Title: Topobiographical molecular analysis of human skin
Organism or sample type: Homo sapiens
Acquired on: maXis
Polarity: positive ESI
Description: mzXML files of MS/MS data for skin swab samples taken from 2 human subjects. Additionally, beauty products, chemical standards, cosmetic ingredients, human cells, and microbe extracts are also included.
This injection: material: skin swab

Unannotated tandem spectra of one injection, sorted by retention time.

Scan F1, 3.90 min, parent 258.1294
105.033 (693), 106.039 (143), 155.157 (110), 163.074 (999), 164.078 (310), 165.084 (204), 217.078 (179), 239.128 (567), 240.135 (224), 241.142 (151)

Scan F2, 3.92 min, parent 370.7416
104.107 (845), 125.095 (512), 184.074 (999), 229.145 (487), 277.217 (461), 337.234 (538), 351.254 (384), 353.241 (474), 355.215 (410), 369.218 (884)

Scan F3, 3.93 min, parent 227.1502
105.033 (731), 106.044 (330), 127.112 (391), 148.049 (350), 149.059 (999), 153.094 (278), 167.064 (278), 182.070 (288), 207.136 (412), 218.124 (288)

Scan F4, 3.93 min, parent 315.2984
105.034 (250), 106.035 (81), 107.047 (66), 149.060 (863), 150.062 (154), 151.062 (66), 201.189 (47), 212.201 (999), 213.205 (195), 305.739 (48)

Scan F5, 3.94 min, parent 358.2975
95.086 (165), 105.033 (439), 106.035 (111), 155.144 (175), 163.075 (999), 164.077 (155), 266.025 (91), 323.833 (91), 327.119 (148), 343.268 (111)

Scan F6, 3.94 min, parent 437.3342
223.126 (397), 227.124 (806), 228.106 (318), 290.146 (443), 291.190 (420), 311.203 (431), 312.202 (329), 395.216 (306), 435.236 (999), 435.268 (772)

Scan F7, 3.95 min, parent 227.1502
105.033 (999), 109.099 (487), 119.085 (337), 149.060 (724), 179.062 (350), 192.085 (362), 193.084 (337), 209.152 (987), 210.164 (462), 225.149 (350)

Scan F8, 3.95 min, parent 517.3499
233.157 (417), 261.111 (810), 285.218 (493), 303.230 (380), 321.243 (999), 323.086 (746), 339.251 (696), 340.263 (468), 414.267 (518), 499.296 (569)

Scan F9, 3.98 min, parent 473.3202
105.034 (670), 105.072 (87), 163.075 (999), 179.049 (111), 233.080 (86), 239.126 (440), 261.109 (412), 262.110 (105), 359.163 (231), 471.249 (135)

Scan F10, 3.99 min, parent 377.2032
105.032 (89), 160.989 (117), 179.002 (139), 197.013 (134), 249.103 (111), 258.101 (999), 259.103 (83), 277.071 (136), 295.087 (107), 375.170 (96)

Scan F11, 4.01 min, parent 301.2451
129.066 (322), 130.051 (999), 131.053 (95), 137.132 (566), 147.075 (484), 147.117 (142), 172.169 (199), 173.168 (136), 234.160 (92), 236.001 (89)

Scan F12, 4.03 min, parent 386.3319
111.077 (387), 191.069 (408), 258.104 (367), 309.203 (377), 311.056 (387), 331.187 (367), 333.200 (570), 351.215 (999), 371.200 (398), 384.272 (367)

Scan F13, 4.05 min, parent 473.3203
105.033 (214), 163.075 (472), 179.048 (83), 239.128 (356), 259.204 (136), 277.216 (732), 278.217 (165), 295.226 (999), 296.228 (158), 456.240 (185)

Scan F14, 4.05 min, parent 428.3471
95.082 (261), 105.034 (139), 187.095 (129), 227.127 (999), 243.123 (155), 245.140 (235), 310.115 (364), 310.150 (145), 413.218 (864), 414.214 (119)

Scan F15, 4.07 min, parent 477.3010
105.033 (305), 117.091 (214), 163.075 (999), 163.108 (69), 164.079 (88), 179.048 (86), 239.128 (580), 240.130 (205), 245.137 (131), 459.269 (79)

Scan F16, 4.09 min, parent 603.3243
95.087 (79), 187.081 (116), 261.110 (527), 262.115 (107), 363.176 (90), 365.137 (999), 366.139 (291), 366.204 (77), 369.195 (98), 441.174 (118)

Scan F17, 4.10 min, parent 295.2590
109.099 (226), 125.096 (202), 149.133 (164), 151.112 (205), 163.110 (178), 171.104 (229), 189.109 (150), 259.203 (277), 277.215 (999), 293.174 (277)

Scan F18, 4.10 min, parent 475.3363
109.064 (106), 161.130 (110), 163.076 (85), 179.048 (999), 179.142 (226), 180.050 (140), 197.154 (142), 261.106 (138), 279.230 (193), 473.269 (163)

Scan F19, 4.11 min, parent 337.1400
101.061 (480), 119.085 (711), 145.096 (538), 202.102 (500), 264.148 (538), 299.207 (519), 317.177 (672), 325.287 (557), 335.187 (999), 335.211 (749)

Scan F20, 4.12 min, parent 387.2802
125.096 (999), 171.101 (457), 189.111 (990), 205.151 (390), 211.132 (381), 227.127 (581), 333.242 (362), 369.222 (628), 384.272 (466), 385.279 (685)

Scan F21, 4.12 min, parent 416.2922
139.075 (100), 151.111 (75), 161.132 (81), 163.113 (128), 259.205 (144), 277.217 (999), 278.218 (222), 295.227 (983), 296.227 (132), 370.239 (81)

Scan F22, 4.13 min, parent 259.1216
106.036 (359), 106.086 (330), 113.057 (242), 159.140 (291), 164.077 (446), 184.157 (378), 189.161 (262), 197.091 (359), 199.169 (999), 226.122 (252)

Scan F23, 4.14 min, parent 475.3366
161.133 (113), 162.021 (195), 179.048 (999), 179.145 (181), 181.045 (99), 197.154 (97), 297.242 (91), 441.251 (102), 459.258 (139), 460.268 (116)

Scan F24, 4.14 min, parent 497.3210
143.031 (69), 259.093 (66), 261.110 (999), 262.112 (120), 284.219 (58), 319.223 (167), 383.162 (210), 479.254 (56), 481.280 (56), 495.257 (91)

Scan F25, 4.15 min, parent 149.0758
97.961 (160), 97.991 (168), 100.032 (237), 105.033 (999), 106.038 (153), 128.020 (191), 130.014 (214), 138.042 (206), 147.076 (183), 147.119 (160)

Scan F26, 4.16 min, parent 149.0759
98.971 (55), 104.962 (61), 105.034 (999), 119.052 (63), 119.080 (53), 121.083 (53), 130.008 (58), 132.006 (55), 133.077 (55), 138.066 (55)

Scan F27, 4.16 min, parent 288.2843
136.078 (70), 159.047 (90), 161.054 (73), 185.946 (70), 195.178 (70), 209.152 (70), 222.220 (199), 250.214 (152), 252.232 (999), 253.235 (160)

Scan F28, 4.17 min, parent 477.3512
162.022 (157), 179.047 (85), 279.232 (654), 280.237 (97), 283.247 (101), 297.241 (559), 298.247 (157), 458.256 (112), 459.262 (79), 475.284 (999)

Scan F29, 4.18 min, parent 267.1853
123.082 (490), 135.117 (470), 149.059 (803), 163.143 (470), 177.157 (588), 183.102 (999), 201.164 (490), 209.103 (549), 236.083 (568), 265.202 (490)

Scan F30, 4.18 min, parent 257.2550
105.033 (280), 117.093 (81), 118.096 (65), 161.136 (68), 163.075 (999), 164.079 (199), 173.050 (63), 173.134 (89), 201.167 (65), 203.052 (60)

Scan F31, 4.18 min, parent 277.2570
117.069 (356), 125.111 (602), 141.086 (356), 147.068 (520), 147.118 (670), 157.085 (452), 167.132 (370), 187.108 (383), 208.155 (370), 275.086 (999)

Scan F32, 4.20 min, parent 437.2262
108.087 (155), 131.083 (217), 235.131 (269), 301.233 (176), 317.135 (357), 377.157 (999), 379.167 (238), 430.190 (166), 435.186 (176), 435.274 (849)

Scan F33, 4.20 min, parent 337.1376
173.097 (426), 196.090 (413), 222.101 (639), 267.057 (346), 282.199 (360), 318.183 (333), 318.212 (333), 331.115 (333), 335.191 (506), 335.219 (999)

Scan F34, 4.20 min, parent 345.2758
105.033 (573), 106.040 (98), 129.065 (130), 130.053 (140), 163.075 (999), 164.075 (303), 207.098 (94), 293.207 (98), 310.198 (114), 327.225 (160)

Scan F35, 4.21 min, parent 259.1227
105.034 (466), 131.087 (466), 163.081 (766), 164.079 (999), 171.133 (433), 184.153 (433), 191.138 (516), 205.171 (516), 217.082 (599), 241.040 (466)

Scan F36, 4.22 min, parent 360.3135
105.034 (242), 145.047 (80), 163.075 (999), 164.079 (141), 179.994 (77), 280.128 (82), 283.195 (98), 301.202 (88), 323.181 (93), 358.256 (122)

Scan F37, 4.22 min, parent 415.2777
97.100 (252), 122.026 (322), 125.095 (557), 137.131 (260), 161.132 (384), 171.103 (937), 179.143 (388), 189.113 (380), 227.127 (999), 397.222 (454)

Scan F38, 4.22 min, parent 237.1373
105.033 (630), 115.075 (216), 119.087 (41), 125.095 (70), 137.097 (42), 163.075 (999), 164.081 (63), 191.080 (42), 225.148 (42), 227.061 (92)

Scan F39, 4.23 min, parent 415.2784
97.105 (198), 125.095 (301), 143.103 (231), 171.100 (327), 189.111 (569), 227.128 (999), 256.224 (176), 261.111 (533), 397.223 (624), 398.225 (290)

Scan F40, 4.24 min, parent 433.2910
171.101 (74), 189.111 (88), 227.128 (447), 228.128 (69), 245.138 (999), 246.141 (129), 397.223 (191), 415.232 (485), 416.235 (192), 431.243 (69)

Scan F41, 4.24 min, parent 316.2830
105.034 (278), 109.099 (118), 111.843 (91), 149.059 (999), 150.065 (305), 151.070 (91), 211.097 (100), 257.173 (175), 258.173 (148), 275.740 (94)

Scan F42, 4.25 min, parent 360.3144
105.033 (266), 145.049 (306), 163.075 (999), 164.080 (86), 181.155 (56), 204.123 (70), 283.190 (183), 284.191 (102), 301.198 (291), 302.203 (65)

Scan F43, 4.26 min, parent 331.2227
105.033 (203), 149.058 (999), 150.062 (237), 177.089 (387), 195.096 (142), 226.219 (191), 236.080 (134), 246.079 (119), 295.192 (153), 331.227 (134)

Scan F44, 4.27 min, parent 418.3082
95.086 (69), 147.116 (116), 261.222 (77), 279.232 (999), 280.233 (184), 297.242 (964), 298.246 (261), 372.254 (94), 415.233 (106), 416.233 (94)

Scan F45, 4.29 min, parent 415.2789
125.096 (229), 171.102 (387), 189.111 (248), 227.127 (999), 228.130 (223), 279.231 (388), 297.240 (164), 397.223 (356), 412.307 (844), 413.307 (703)

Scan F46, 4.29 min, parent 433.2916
125.095 (118), 171.101 (115), 227.127 (863), 228.133 (117), 245.138 (621), 246.142 (65), 397.222 (314), 398.224 (73), 415.233 (999), 416.236 (292)

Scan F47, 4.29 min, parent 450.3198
125.095 (62), 189.111 (66), 227.127 (645), 228.129 (162), 245.138 (404), 246.138 (96), 397.224 (183), 398.228 (84), 415.233 (999), 416.233 (179)

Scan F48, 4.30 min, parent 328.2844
144.100 (21), 167.143 (151), 168.145 (31), 185.153 (146), 269.175 (999), 270.177 (168)

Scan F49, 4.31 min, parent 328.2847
85.029 (28), 149.058 (30), 167.143 (307), 168.145 (21), 185.153 (251), 186.156 (36), 269.174 (999), 270.177 (188), 271.177 (28)

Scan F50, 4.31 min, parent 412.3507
171.097 (438), 209.163 (357), 235.143 (408), 245.134 (398), 255.200 (326), 261.110 (999), 377.233 (418), 379.260 (489), 397.212 (336), 410.288 (734)

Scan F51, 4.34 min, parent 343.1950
105.032 (568), 106.037 (121), 163.075 (999), 164.078 (173), 168.127 (97), 184.139 (97), 211.132 (167), 265.175 (131), 267.154 (121), 311.225 (128)

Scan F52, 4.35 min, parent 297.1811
105.070 (72), 107.049 (999), 108.052 (124), 121.063 (58), 133.065 (157), 135.117 (54), 209.119 (70), 278.220 (60), 295.181 (60), 295.227 (106)

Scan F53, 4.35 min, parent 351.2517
99.047 (272), 109.000 (261), 141.076 (326), 160.122 (261), 168.106 (293), 221.121 (337), 230.098 (337), 263.150 (326), 343.183 (272), 349.201 (999)

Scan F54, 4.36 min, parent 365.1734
110.070 (343), 116.028 (358), 164.076 (641), 193.122 (537), 197.068 (388), 221.142 (388), 233.117 (373), 249.148 (358), 251.044 (358), 363.204 (999)

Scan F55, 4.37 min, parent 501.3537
131.085 (97), 179.048 (110), 261.110 (521), 269.226 (158), 287.237 (109), 305.246 (999), 306.251 (197), 323.259 (843), 324.260 (164), 484.272 (110)

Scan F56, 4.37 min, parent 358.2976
105.034 (265), 161.097 (115), 163.075 (999), 164.077 (147), 175.115 (101), 193.122 (105), 208.149 (98), 234.106 (143), 323.191 (122), 323.233 (119)

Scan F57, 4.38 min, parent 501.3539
179.048 (119), 209.152 (122), 261.110 (999), 262.112 (250), 287.237 (219), 305.249 (959), 306.251 (122), 323.258 (617), 324.259 (208), 484.272 (183)

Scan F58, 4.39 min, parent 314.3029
105.033 (514), 149.059 (999), 150.061 (298), 151.110 (83), 155.138 (91), 157.085 (120), 195.100 (80), 278.244 (120), 279.247 (77), 297.180 (107)

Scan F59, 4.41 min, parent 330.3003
105.035 (192), 149.059 (999), 155.105 (109), 157.122 (192), 211.133 (227), 271.195 (171), 275.198 (200), 293.211 (616), 311.221 (221), 312.221 (186)

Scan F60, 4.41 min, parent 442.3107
105.070 (291), 117.069 (361), 122.021 (297), 285.219 (694), 286.220 (297), 303.230 (999), 304.236 (510), 321.244 (921), 426.267 (340), 427.238 (333)

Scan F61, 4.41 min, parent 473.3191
133.101 (271), 261.107 (999), 262.108 (361), 277.215 (777), 295.232 (271), 327.202 (278), 370.243 (291), 455.257 (937), 456.244 (250), 457.247 (285)

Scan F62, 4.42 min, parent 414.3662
137.101 (780), 170.121 (756), 195.136 (901), 217.069 (634), 227.128 (804), 263.125 (853), 289.097 (634), 399.237 (926), 412.236 (999), 412.297 (926)

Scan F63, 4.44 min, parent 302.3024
183.172 (40), 200.200 (39), 236.237 (166), 237.241 (29), 248.235 (37), 264.231 (50), 265.232 (36), 266.247 (999), 267.251 (165), 284.258 (139)

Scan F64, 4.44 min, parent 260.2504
106.086 (999), 124.990 (245), 172.071 (168), 188.053 (196), 199.170 (608), 200.170 (168), 213.133 (168), 216.042 (175), 242.215 (286), 253.067 (175)

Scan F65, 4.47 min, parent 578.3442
129.072 (185), 133.102 (152), 261.108 (261), 261.144 (156), 279.154 (177), 321.170 (181), 337.105 (999), 338.108 (325), 365.133 (266), 441.210 (405)

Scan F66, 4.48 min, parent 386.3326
103.058 (659), 109.070 (727), 183.180 (590), 189.115 (681), 213.080 (659), 232.138 (613), 275.192 (749), 299.149 (590), 371.167 (613), 384.280 (999)

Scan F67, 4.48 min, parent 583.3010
105.037 (372), 128.064 (382), 143.079 (412), 432.229 (294), 491.805 (274), 523.217 (470), 580.362 (470), 581.309 (441), 581.360 (363), 583.308 (999)

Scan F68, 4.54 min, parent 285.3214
106.086 (61), 123.085 (44), 161.044 (38), 184.180 (39), 203.109 (41), 223.167 (38), 225.090 (41), 240.232 (999), 241.234 (114), 247.085 (42)

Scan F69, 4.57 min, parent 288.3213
106.086 (185), 107.086 (106), 173.130 (90), 245.174 (246), 246.182 (70), 254.250 (129), 271.190 (999), 272.194 (99), 273.161 (70), 286.292 (70)

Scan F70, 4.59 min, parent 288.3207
106.086 (254), 228.227 (134), 236.242 (169), 241.241 (131), 253.182 (184), 254.249 (635), 255.250 (184), 271.190 (410), 272.191 (113), 272.257 (999)

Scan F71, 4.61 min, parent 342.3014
105.034 (557), 129.078 (82), 163.075 (712), 164.081 (137), 199.171 (94), 240.233 (999), 241.237 (139), 283.189 (416), 284.195 (82), 287.211 (102)

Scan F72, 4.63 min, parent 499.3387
119.087 (314), 145.101 (300), 261.110 (999), 262.115 (485), 285.220 (281), 303.230 (637), 321.242 (300), 396.255 (281), 481.274 (523), 482.267 (752)

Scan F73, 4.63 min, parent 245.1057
99.041 (657), 105.033 (657), 109.100 (657), 125.110 (628), 162.055 (657), 168.050 (714), 185.133 (657), 197.110 (714), 209.156 (999), 210.162 (714)

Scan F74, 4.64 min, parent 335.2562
105.033 (999), 149.062 (893), 151.076 (595), 198.075 (659), 223.127 (765), 246.051 (616), 293.185 (616), 316.285 (680), 317.209 (659), 333.207 (808)

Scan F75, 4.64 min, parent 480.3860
105.073 (478), 119.085 (999), 135.080 (449), 177.059 (434), 239.130 (463), 262.161 (449), 283.225 (449), 447.286 (463), 465.234 (594), 477.283 (521)

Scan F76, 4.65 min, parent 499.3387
161.132 (161), 257.225 (152), 261.108 (999), 303.229 (522), 321.245 (155), 353.213 (310), 396.257 (186), 481.274 (459), 482.264 (235), 483.266 (201)

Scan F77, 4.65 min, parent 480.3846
133.104 (466), 241.148 (450), 261.105 (999), 313.122 (466), 360.131 (466), 445.322 (533), 461.310 (799), 477.255 (516), 478.283 (483), 478.362 (749)

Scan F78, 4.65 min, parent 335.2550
138.908 (438), 149.058 (999), 150.063 (473), 199.060 (491), 207.164 (421), 227.089 (421), 294.136 (526), 316.290 (438), 324.148 (438), 331.218 (438)

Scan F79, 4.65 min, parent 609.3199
145.100 (583), 169.102 (666), 177.091 (516), 188.116 (583), 251.163 (483), 267.159 (799), 337.111 (799), 607.314 (999), 607.354 (633), 609.326 (799)

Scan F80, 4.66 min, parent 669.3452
105.070 (694), 129.069 (694), 169.103 (999), 170.099 (576), 289.165 (660), 373.196 (542), 549.227 (525), 549.325 (610), 609.238 (881), 667.365 (576)

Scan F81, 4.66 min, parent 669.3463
169.099 (999), 325.209 (882), 337.097 (500), 353.196 (549), 355.222 (649), 369.168 (732), 423.237 (549), 481.293 (566), 666.371 (533), 667.324 (516)

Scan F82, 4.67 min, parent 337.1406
95.084 (193), 123.084 (193), 127.102 (210), 133.102 (218), 147.056 (201), 177.125 (227), 255.121 (210), 335.188 (563), 335.221 (999), 335.301 (294)

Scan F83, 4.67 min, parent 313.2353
105.033 (329), 120.086 (86), 123.069 (89), 149.058 (632), 150.064 (135), 214.211 (84), 250.252 (131), 279.194 (141), 280.263 (999), 298.275 (110)

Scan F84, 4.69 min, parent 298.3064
134.102 (69), 139.076 (79), 192.830 (50), 250.255 (245), 262.250 (56), 268.259 (63), 280.109 (58), 280.263 (999), 281.267 (317), 282.273 (94)

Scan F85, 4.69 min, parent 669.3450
109.064 (282), 141.072 (266), 169.101 (411), 190.128 (274), 227.139 (330), 280.264 (379), 316.282 (999), 317.282 (395), 667.262 (282), 667.363 (290)

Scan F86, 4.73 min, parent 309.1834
115.055 (792), 133.063 (646), 137.060 (500), 162.068 (999), 185.095 (700), 229.082 (792), 235.074 (592), 249.096 (438), 277.126 (546), 291.193 (592)

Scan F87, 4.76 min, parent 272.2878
100.075 (53), 107.086 (40), 135.118 (33), 183.172 (41), 224.238 (166), 236.237 (79), 237.224 (33), 254.248 (999), 255.252 (210), 256.255 (63)

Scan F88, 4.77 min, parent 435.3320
156.100 (559), 171.118 (539), 203.055 (519), 233.079 (539), 247.121 (519), 279.208 (539), 281.128 (539), 379.254 (659), 415.213 (579), 433.251 (999)

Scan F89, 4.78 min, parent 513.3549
105.070 (414), 143.079 (393), 261.113 (372), 317.247 (723), 318.254 (436), 477.312 (446), 495.291 (999), 497.283 (489), 511.212 (372), 511.279 (383)

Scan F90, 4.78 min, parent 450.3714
107.085 (92), 121.103 (66), 147.116 (53), 183.115 (52), 339.268 (102), 340.265 (58), 414.300 (999), 415.304 (243), 432.312 (178), 433.317 (96)

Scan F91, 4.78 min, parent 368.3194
102.097 (250), 133.100 (267), 141.067 (232), 181.117 (224), 201.130 (250), 229.068 (241), 309.203 (379), 349.261 (241), 366.140 (999), 366.208 (258)

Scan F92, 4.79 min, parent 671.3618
105.031 (157), 123.051 (114), 141.071 (94), 157.106 (87), 251.160 (90), 279.078 (90), 313.178 (117), 343.157 (150), 377.197 (94), 669.271 (999)

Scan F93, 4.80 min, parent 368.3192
145.098 (191), 189.163 (298), 195.100 (298), 253.142 (184), 282.092 (198), 309.208 (220), 328.094 (184), 351.245 (177), 353.233 (184), 366.139 (999)

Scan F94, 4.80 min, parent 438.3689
91.051 (932), 105.070 (600), 109.062 (577), 136.089 (555), 209.077 (555), 255.114 (555), 278.992 (644), 387.280 (688), 430.945 (600), 436.282 (999)

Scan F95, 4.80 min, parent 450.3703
109.102 (111), 181.058 (119), 202.082 (119), 249.119 (111), 265.724 (132), 339.272 (119), 413.215 (144), 414.300 (999), 415.306 (378), 432.322 (127)

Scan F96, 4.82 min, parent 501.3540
162.020 (260), 257.084 (248), 261.109 (756), 262.113 (375), 263.115 (232), 305.246 (999), 323.259 (342), 355.227 (215), 483.284 (414), 484.279 (304)

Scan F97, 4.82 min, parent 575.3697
227.129 (366), 261.109 (664), 337.104 (999), 365.137 (210), 369.193 (196), 387.202 (321), 401.213 (366), 539.286 (340), 557.294 (426), 558.302 (287)

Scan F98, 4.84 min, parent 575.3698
227.127 (447), 261.109 (461), 337.105 (999), 338.103 (218), 365.137 (267), 388.206 (243), 415.232 (264), 539.290 (215), 540.285 (211), 557.309 (313)

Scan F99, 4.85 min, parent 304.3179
173.150 (99), 184.157 (84), 239.253 (82), 248.123 (67), 256.264 (130), 268.261 (885), 269.269 (170), 286.272 (999), 287.275 (335), 288.280 (97)

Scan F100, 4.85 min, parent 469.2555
105.070 (375), 165.090 (266), 179.101 (250), 211.129 (250), 233.078 (250), 261.107 (554), 283.178 (273), 409.182 (999), 410.180 (328), 435.264 (266)
